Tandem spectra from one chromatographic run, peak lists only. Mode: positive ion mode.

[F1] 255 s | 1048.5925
462.2661|21  479.2640|11  480.2731|100  481.2762|30  496.2645|23
498.2876|28  514.2812|25  516.2961|25  517.2947|11  532.2931|51
533.2971|27  538.2822|15  1031.5845|24  1032.6074|15

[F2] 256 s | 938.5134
215.1324|11  248.1382|7  390.1359|8  462.2698|16  463.2706|12
480.2766|100  481.2805|35  482.2788|17  496.2634|9  498.2836|22
516.2943|13  532.2937|8  538.2687|16  845.4958|8

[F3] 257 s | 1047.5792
462.2675|11  478.2625|24  480.2737|33  496.2715|29  497.2739|18
498.2865|14  514.2771|49  515.2706|15  516.2924|10  532.2902|100
533.2950|33  534.2932|16  1032.5797|15  1047.5771|13

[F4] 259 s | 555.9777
136.0720|20  200.1384|19  201.1250|27  215.1336|29  228.1311|24
229.1538|100  230.1581|20  285.1531|19  400.2642|28  478.2612|26
518.2493|36  519.2540|21  536.2634|50  554.2554|76

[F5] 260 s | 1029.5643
460.2501|5  462.2643|11  463.2658|5  478.2552|27  479.2604|7
480.2742|35  481.2745|10  482.2775|4  496.2679|100  497.2724|25
498.2772|20  499.2825|4  514.2770|15  516.2935|6

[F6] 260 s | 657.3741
86.0973|18  126.0206|16  132.0983|14  136.0731|27  187.1047|14
187.1426|48  201.1215|19  215.1375|100  263.1394|89  264.1378|19
328.2202|31  394.1505|14  478.2549|17  496.2765|18

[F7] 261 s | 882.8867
250.1198|27  388.0958|38  473.1841|29  501.1760|75  502.1794|15
572.2162|90  573.2172|23  643.2522|100  644.2576|35  756.3365|62
757.3401|24  811.3081|28  855.4066|33  856.4098|20

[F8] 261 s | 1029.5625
337.2457|6  462.2612|44  463.2672|12  478.2602|17  479.2587|5
480.2729|77  481.2741|21  482.2717|5  496.2675|100  497.2711|32
498.2762|25  499.2812|7  514.2759|16  516.2997|7

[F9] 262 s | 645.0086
86.0930|13  129.0995|18  132.1009|38  155.0794|29  185.1618|12
198.1198|17  201.1188|11  203.1358|21  226.1149|38  244.1294|11
310.1747|15  357.2118|100  358.2105|23  496.2597|10

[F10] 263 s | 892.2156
126.0199|17  187.1080|23  229.1557|15  247.1225|18  262.1463|16
263.1331|29  460.2433|24  462.2610|21  480.2762|52  496.2650|100
497.2737|41  498.2604|19  602.3142|18  659.3505|44

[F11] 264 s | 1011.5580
204.0870|4  462.2723|5  478.2646|5  479.2714|4  480.2780|15
481.2831|5  496.2717|100  497.2772|26  498.2872|40  499.2945|13
500.2844|6  992.5375|4  993.5406|6  1011.5619|6

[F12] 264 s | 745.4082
166.0841|8  185.1633|39  213.1580|34  214.1617|5  227.1009|14
237.1205|17  340.1862|9  526.2343|4  556.7922|9  639.3315|100
639.8314|76  640.3338|25  640.8336|9  745.4061|20

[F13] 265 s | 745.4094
166.0861|8  185.1642|46  199.1079|5  213.1596|33  227.1018|17
237.1221|14  340.1853|10  556.7912|10  557.2932|7  639.3333|100
639.8340|75  640.3364|33  640.8331|11  745.4080|12

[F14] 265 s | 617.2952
126.0196|60  129.0995|56  147.1131|57  184.0771|55  204.9730|53
217.1311|64  227.1432|58  229.1246|62  335.2260|90  456.2593|58
492.2925|70  540.0143|81  581.2638|58  617.2927|100

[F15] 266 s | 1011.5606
462.2672|30  464.2824|26  478.2639|21  480.2783|43  481.2787|10
482.2978|10  496.2744|33  497.2712|11  498.2886|100  499.2946|20
500.3002|10  514.2853|52  516.2996|84  517.3014|18

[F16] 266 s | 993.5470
244.1238|10  462.2562|21  463.2763|14  464.2804|37  465.2823|14
478.2568|30  480.2809|42  481.2768|23  482.2820|9  496.2693|51
497.2814|15  498.2850|100  499.2942|30  516.2955|21

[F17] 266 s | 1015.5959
337.2531|9  462.2676|100  463.2714|29  464.2788|18  465.2818|4
478.2597|3  480.2791|72  481.2823|21  482.2798|7  498.2887|59
499.2911|18  500.2931|5  516.2993|28  517.3029|8

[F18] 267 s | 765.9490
337.2508|11  462.2657|100  463.2681|32  464.2765|20  465.2780|6
480.2766|67  481.2813|20  482.2766|10  498.2860|60  499.2913|15
500.2924|6  516.2976|30  517.3011|9  518.2972|3

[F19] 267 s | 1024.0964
462.2648|26  480.2772|39  481.2783|9  496.2638|8  498.2887|78
499.2902|16  500.2925|9  516.2980|100  517.3026|27  518.2888|7
1013.5809|7  1015.5981|37  1016.5972|34  1017.5918|9

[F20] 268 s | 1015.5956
204.0873|3  337.2521|12  462.2680|100  463.2731|27  464.2730|11
465.2921|4  480.2094|4  480.2769|55  481.2800|18  498.2878|55
499.2917|14  500.2948|5  516.3014|27  517.3048|7

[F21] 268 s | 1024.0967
462.2691|36  463.2774|17  480.2796|53  481.2665|14  496.2723|14
498.2885|91  499.2974|20  500.2933|18  516.2995|100  517.3047|32
518.2979|24  1013.5795|12  1015.6004|33  1016.6021|37

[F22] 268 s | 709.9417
147.1172|7  185.1596|6  214.1188|100  244.1648|39  246.1687|6
263.1415|10  282.1879|8  299.2088|31  327.2064|50  328.2075|16
337.2496|10  357.2520|6  462.2686|32  480.2771|12

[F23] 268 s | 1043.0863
462.2658|26  480.2771|32  481.2842|8  498.2882|44  499.2887|9
516.2977|49  517.2963|12  533.3177|14  538.2900|10  1031.5854|100
1032.5911|54  1033.5939|30  1034.5804|11  1035.5911|7

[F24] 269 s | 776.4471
337.2525|11  338.2550|2  462.2669|100  463.2710|31  464.2675|11
480.2777|70  481.2818|20  482.2788|6  498.2885|62  499.2921|20
500.2935|7  516.2986|33  517.3042|10  518.2994|3

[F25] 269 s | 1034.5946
337.2519|6  462.2669|100  463.2710|32  464.2695|9  480.2777|91
481.2816|30  482.2792|8  498.2884|100  499.2912|32  500.2899|9
516.2996|54  517.3018|17  1031.5920|43  1032.5963|29

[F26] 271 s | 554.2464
130.1050|5  137.0785|5  148.0010|5  163.9776|5  171.0799|5
226.1244|5  269.1823|4  329.2164|4  398.2338|7  518.2434|6
520.2897|6  536.2439|12  538.2483|6  554.2392|100

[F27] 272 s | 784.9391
337.2528|9  462.2665|100  463.2710|29  464.2674|8  480.2774|45
481.2807|16  498.2875|42  499.2877|16  516.2980|16  517.3054|9
520.2778|6  538.2818|98  539.2827|23  540.2806|6

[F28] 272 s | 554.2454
101.0773|5  120.0815|5  121.0960|3  128.0429|3  145.1016|4
183.1531|5  428.2677|3  467.2559|3  486.1605|3  527.2699|3
536.2310|11  537.2335|7  538.2340|3  554.2440|100

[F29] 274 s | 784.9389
337.2563|15  462.2669|62  463.2673|22  480.2770|51  481.2828|12
498.2860|40  499.2805|9  502.2550|7  516.3027|18  517.3050|7
520.2741|7  538.2805|100  539.2842|29  540.2806|9

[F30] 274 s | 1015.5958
337.2467|13  338.2541|9  462.2659|100  463.2684|47  464.2557|12
464.2830|17  480.2736|59  481.2840|22  482.2734|11  498.2864|51
499.2920|16  516.2918|33  517.3074|9  624.6906|9

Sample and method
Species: Mus musculus
MS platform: maXis
Sample: extract: methanol-water (7:3); material: duodenum; background: antibiotic treated (ampicillin, vancomycin, neomycin, metronidazole); treatment: gavage of Glycocholic acid; health: healthy; method: C18 reverse phase, ESI positive, maXis Impact HD
Study: Antibiotic Mice All Tissue
Tags: Antibiotics, Bile Acids, Mice tissue
